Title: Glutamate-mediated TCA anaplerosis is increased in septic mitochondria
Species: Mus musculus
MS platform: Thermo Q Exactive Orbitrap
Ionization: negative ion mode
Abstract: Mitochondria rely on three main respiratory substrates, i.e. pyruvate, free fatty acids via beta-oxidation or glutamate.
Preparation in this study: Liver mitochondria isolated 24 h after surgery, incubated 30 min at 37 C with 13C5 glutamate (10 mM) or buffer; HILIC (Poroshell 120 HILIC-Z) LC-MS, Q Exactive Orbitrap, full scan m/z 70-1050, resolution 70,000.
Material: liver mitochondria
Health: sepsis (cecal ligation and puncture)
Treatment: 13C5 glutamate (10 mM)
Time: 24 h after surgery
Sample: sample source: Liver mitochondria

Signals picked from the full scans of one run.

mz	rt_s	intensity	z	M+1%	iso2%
422.198	510	2.1e5	-	-	-
278.115	511	3.1e6	1	13	-
229.070	511	5.2e5	1	9	-
185.044	512	2.3e6	1	6	-
116.973	512	4.6e5	-	-	-
483.135	512	3.4e5	-	-	-
298.178	513	1.2e6	1	16	-
401.132	513	9.1e5	1	16	-
398.154	513	2.0e5	-	-	-
96.970	513	4.1e6	-	-	-
179.057	513	3.2e5	-	-	-
221.025	513	2.4e5	-	-	-
349.050	513	2.0e5	-	-	-
78.959	514	3.0e6	-	-	-
341.110	514	2.0e6	-	-	-
560.142	514	1.2e6	1	22	-
582.124	514	8.3e5	1	20	-
279.567	514	1.0e6	-	-	-
286.142	514	2.1e5	-	-	-
213.073	514	2.0e5	-	-	-
308.100	515	2.8e6	1	11	-
174.114	515	1.4e6	1	9	-
390.103	515	5.3e5	1	13	-
343.996	516	5.1e5	1	9	-
261.030	516	3.5e5	-	-	-
396.116	517	2.2e6	1	15	2
260.977	517	9.2e5	1	4	-
282.959	517	8.0e5	-	-	-
357.105	517	3.6e5	-	-	-
478.120	517	2.0e5	-	-	-
200.955	517	3.4e5	-	-	-
204.052	517	2.7e5	-	-	-
280.169	518	2.0e6	1	12	-
271.022	518	4.5e5	-	-	-
276.942	518	3.8e5	-	-	-
494.093	518	3.5e5	-	-	-
296.164	518	2.8e5	-	-	-
238.982	518	2.3e5	-	-	-
216.929	519	4.6e6	-	-	-
376.137	519	2.8e6	1	16	-
198.918	519	1.7e6	-	-	-
220.083	519	1.4e6	1	9	-
439.087	519	6.7e5	1	14	-
298.932	519	5.7e5	-	-	-
254.960	519	5.3e5	-	-	-
178.961	519	4.7e5	1	14	-
421.067	519	4.3e5	1	16	-
158.926	519	3.4e5	-	-	-
242.065	519	2.3e5	-	-	-
554.825	519	2.3e5	-	-	-
260.893	519	2.3e5	-	-	-
318.878	519	2.2e5	-	-	-
194.947	519	2.6e6	-	-	-
176.936	519	1.7e6	-	-	-
314.906	519	8.9e5	-	-	-
336.888	519	8.8e5	-	-	-
434.866	519	4.6e5	-	-	-
238.911	519	4.3e5	-	-	-
174.947	519	3.6e5	-	-	-
412.884	519	3.2e5	-	-	-
456.848	519	3.0e5	-	-	-
104.044	519	2.9e5	-	-	-
532.843	519	2.8e5	-	-	-
292.924	519	2.6e5	-	-	-
201.018	519	2.5e5	-	-	-
117.056	519	2.3e5	-	-	-
122.907	520	3.7e6	-	-	-
178.973	520	4.8e6	-	-	-
223.000	520	1.6e6	-	-	-
259.023	520	1.0e6	-	-	-
282.123	520	7.3e5	-	-	-
207.052	521	3.8e6	1	8	1
209.067	521	4.9e5	-	-	-
337.079	521	3.5e5	-	-	-
260.964	521	3.1e5	-	-	-
220.884	521	2.0e5	-	-	-
140.918	522	1.7e6	-	-	-
119.035	522	8.4e5	-	-	-
289.055	522	2.8e5	-	-	-
345.277	522	2.0e5	-	-	-
323.093	522	4.8e5	-	-	-
305.003	523	2.6e5	-	-	-
309.144	523	2.3e5	-	-	-
430.054	524	6.7e5	1	11	11
257.022	524	2.0e5	-	-	-
251.066	525	3.6e5	-	-	-
202.988	525	3.3e5	-	-	-
164.957	525	2.5e5	-	-	-
209.005	525	2.4e5	-	-	-
127.002	525	2.4e6	1	3	-
114.056	525	8.2e5	1	7	-
229.084	525	4.1e5	1	11	-
197.023	525	3.4e5	-	-	-
187.010	525	2.0e5	-	-	-
154.929	526	6.3e5	-	-	-
160.999	526	4.1e5	-	-	-
156.926	526	2.4e5	-	-	-
321.232	526	2.3e5	1	15	31
124.992	526	1.5e6	-	-	-
146.046	526	4.8e5	-	-	-
298.144	526	4.5e5	1	12	31
199.970	526	2.8e5	-	-	-
330.134	526	2.4e5	-	-	-
197.809	527	4.6e6	1	2	47
195.811	527	3.4e6	-	-	-
233.079	527	6.1e5	1	8	-
272.156	527	5.3e5	1	13	71
132.947	527	3.2e5	-	-	-
176.057	527	2.7e5	-	-	-
134.895	527	1.6e6	-	-	-
92.928	527	1.2e6	-	-	-
72.943	527	9.9e5	-	-	-
70.946	527	8.2e5	-	-	-
94.925	527	8.1e5	-	-	-
136.892	527	4.9e5	-	-	-
200.098	527	4.9e5	-	-	-
201.803	527	4.5e5	-	-	-
160.842	527	4.2e5	-	-	-
202.095	527	3.7e5	-	-	-
162.839	527	3.6e5	-	-	-
176.982	527	2.5e5	-	-	-
193.816	527	2.4e5	-	-	-
74.940	527	2.3e5	-	-	-
203.068	527	2.2e5	-	-	-
374.087	528	2.6e6	1	12	31
119.035	529	1.1e6	1	5	-
265.113	529	2.9e5	-	-	-
436.088	529	2.6e5	-	-	-
192.959	529	2.6e5	-	-	-
377.087	530	1.8e6	1	15	32
116.973	530	1.1e6	-	-	-
396.069	530	4.8e5	1	14	30
118.970	530	3.9e5	-	-	-
187.073	530	5.4e5	-	-	-
160.999	530	5.2e5	-	-	-
194.096	530	2.1e5	-	-	-
146.983	531	8.1e5	-	-	-
148.980	531	2.7e5	-	-	-
261.042	531	1.9e5	-	-	-
227.141	532	3.6e6	1	11	-
201.039	532	1.2e6	1	6	-
243.099	532	6.6e5	1	12	-
92.035	532	5.9e5	-	-	-
208.984	532	5.8e5	-	-	-
420.114	532	4.3e5	1	15	-
171.028	532	2.0e6	1	5	-
260.977	532	2.3e5	-	-	-
431.142	532	2.2e5	-	-	-
117.056	532	2.2e5	-	-	-
247.014	532	2.1e5	-	-	-
229.013	533	9.7e5	-	-	-
178.973	533	8.4e5	-	-	-
280.169	533	3.7e5	1	15	-
251.095	533	2.5e5	-	-	-
265.081	533	2.3e5	-	-	-
253.031	533	2.3e5	-	-	-
139.007	533	3.0e5	-	-	-
151.063	534	3.8e6	-	-	-
221.084	534	6.1e5	-	-	-
285.087	535	1.2e6	-	-	-
309.144	535	3.2e5	-	-	-
289.034	535	2.5e5	-	-	-
116.051	535	5.5e5	-	-	-
142.066	535	2.0e5	-	-	-
251.105	535	1.9e5	-	-	-
245.066	536	1.5e6	1	4	-
138.075	536	9.1e5	-	-	-
225.065	536	2.6e5	-	-	-
138.077	536	2.5e5	-	-	-
245.115	536	2.5e6	1	12	-
191.011	536	7.5e5	-	-	-
295.123	536	3.3e5	-	-	-
137.068	536	2.4e5	-	-	-
193.008	536	2.3e5	-	-	-
359.125	536	2.2e5	-	-	-
253.012	537	8.9e5	-	-	-
290.089	537	4.8e5	-	-	-
250.132	537	4.5e5	-	-	-
210.039	537	3.6e5	-	-	-
289.094	537	2.1e6	-	-	-
475.170	537	9.5e5	1	13	-
307.105	537	2.7e5	-	-	-
284.078	537	2.7e5	-	-	-
231.030	537	2.7e5	-	-	-
371.097	537	2.2e5	-	-	-
267.097	537	2.1e5	-	-	-
128.036	538	4.4e6	1	5	-
132.049	538	2.4e6	1	16	34
259.082	538	2.0e6	1	5	-
323.126	538	6.5e5	1	15	-
218.030	538	2.7e5	-	-	-
291.042	538	2.7e5	-	-	-
155.034	538	2.6e5	-	-	-
214.052	538	2.1e5	-	-	-
350.110	538	2.1e5	-	-	-
297.059	539	8.0e5	-	-	-
379.062	539	2.7e5	-	-	-
192.053	539	2.1e5	-	-	-
341.085	539	2.0e5	-	-	-
231.051	540	3.3e5	-	-	-
